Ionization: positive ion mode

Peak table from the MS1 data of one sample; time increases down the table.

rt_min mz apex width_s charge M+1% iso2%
18.07 102.095 1.5e1 7 - - -
18.08 256.903 3.6e1 5 - - -
18.08 509.731 3.1e1 6 - - -
18.08 288.903 2.4e1 13 - - -
18.08 406.807 1.5e1 3 - - -
18.08 105.967 1.0e1 6 - - -
18.08 148.971 9.1e0 4 - - -
18.09 218.878 1.6e1 9 - - -
18.09 108.972 1.0e1 5 - - -
18.09 100.019 5.2e0 5 - - -
18.10 117.965 1.4e1 2 - - -
18.10 165.456 1.1e1 3 - - -
18.10 507.743 1.0e1 3 - - -
18.10 124.964 8.1e0 6 - - -
18.10 263.877 3.2e1 6 - - -
18.10 244.883 3.2e1 6 - - -
18.10 181.006 1.0e1 3 - - -
18.10 338.862 1.0e1 4 - - -
18.10 134.476 5.1e0 4 - - -
18.11 156.012 2.6e1 4 - - -
18.11 131.939 1.0e1 10 - - -
18.11 376.813 7.9e0 5 - - -
18.12 247.876 2.4e1 5 - - -
18.12 217.871 1.6e1 7 - - -
18.12 319.803 1.3e1 4 - - -
18.13 141.007 1.7e1 4 - - -
18.13 138.968 7.1e0 4 - - -
18.14 126.976 2.1e1 11 - - -
18.14 334.889 1.6e1 3 - - -
18.14 217.879 1.1e1 3 - - -
18.14 294.855 8.1e0 4 - - -
18.15 144.987 1.7e1 3 - - -
18.15 409.796 9.7e0 3 - - -
18.15 398.769 8.1e0 2 - - -
18.16 276.908 3.0e1 6 - - -
18.16 137.967 8.1e0 6 - - -
18.16 124.959 4.1e0 5 - - -
18.16 136.472 6.1e0 5 - - -
18.17 153.004 1.1e1 5 - - -
18.17 291.873 1.1e1 4 - - -
18.18 125.972 9.7e0 3 - - -
18.19 143.965 4.4e1 4 - - -
18.19 259.898 3.7e1 12 - - -
18.19 169.983 1.3e1 5 - - -
18.19 100.936 8.9e0 6 - - -
18.19 151.966 8.1e0 3 - - -
18.20 117.942 1.6e1 6 - - -
18.20 361.801 1.2e1 2 - - -
18.20 316.800 7.1e0 4 - - -
18.21 117.968 1.5e1 6 - - -
18.21 261.899 1.0e1 4 - - -
18.21 202.026 9.8e0 4 - - -
18.21 153.950 8.1e0 3 - - -
18.21 257.872 8.1e0 3 - - -
18.21 100.511 1.9e1 7 - - -
18.22 185.995 3.4e1 6 - - -
18.22 193.938 2.2e1 7 - - -
18.23 318.959 8.7e0 5 - - -
18.24 115.975 3.9e1 5 - - -
18.24 149.960 1.7e1 4 - - -
18.25 453.793 1.9e1 6 - - -
18.25 102.093 1.1e1 8 - - -
18.27 185.989 2.9e1 5 - - -
18.27 171.998 1.3e1 3 - - -
18.27 131.981 1.1e1 8 - - -
18.27 137.968 8.1e0 5 - - -
18.27 406.797 8.1e0 4 - - -
18.27 142.585 4.1e0 3 - - -
18.28 111.975 4.3e1 13 - - -
18.29 363.806 3.4e1 5 - - -
18.30 102.096 1.4e1 4 - - -
18.31 281.876 7.1e0 3 - - -
18.32 241.889 2.2e1 3 - - -
18.32 118.951 2.1e1 5 - - -
18.32 112.967 1.7e1 6 - - -
18.32 195.923 8.1e0 7 - - -
18.32 242.900 4.1e0 3 - - -
18.32 135.950 1.5e1 6 - - -
18.32 100.514 1.0e1 8 - - -
18.33 300.924 4.1e0 4 - - -
18.34 276.911 1.6e1 4 - - -
18.34 275.909 9.1e0 5 - - -
18.34 293.844 7.1e0 5 - - -
18.36 126.971 9.1e0 5 - - -
18.38 128.035 4.1e0 2 - - -
18.38 338.873 1.1e1 3 - - -
18.38 141.007 9.1e0 6 - - -
18.39 159.979 3.6e1 4 - - -
18.39 260.889 1.0e1 4 - - -
18.40 115.968 1.7e1 4 - - -
18.41 100.509 7.1e0 4 - - -
18.42 114.973 2.5e1 6 - - -
18.42 111.028 1.6e1 3 - - -
18.42 248.870 6.1e0 6 - - -
18.43 125.971 9.1e0 5 - - -
18.43 146.941 7.1e0 4 - - -
18.43 242.896 5.1e0 5 - - -
18.44 263.870 1.8e1 3 - - -
18.46 159.976 3.1e1 13 - - -
18.46 235.882 9.1e0 4 - - -
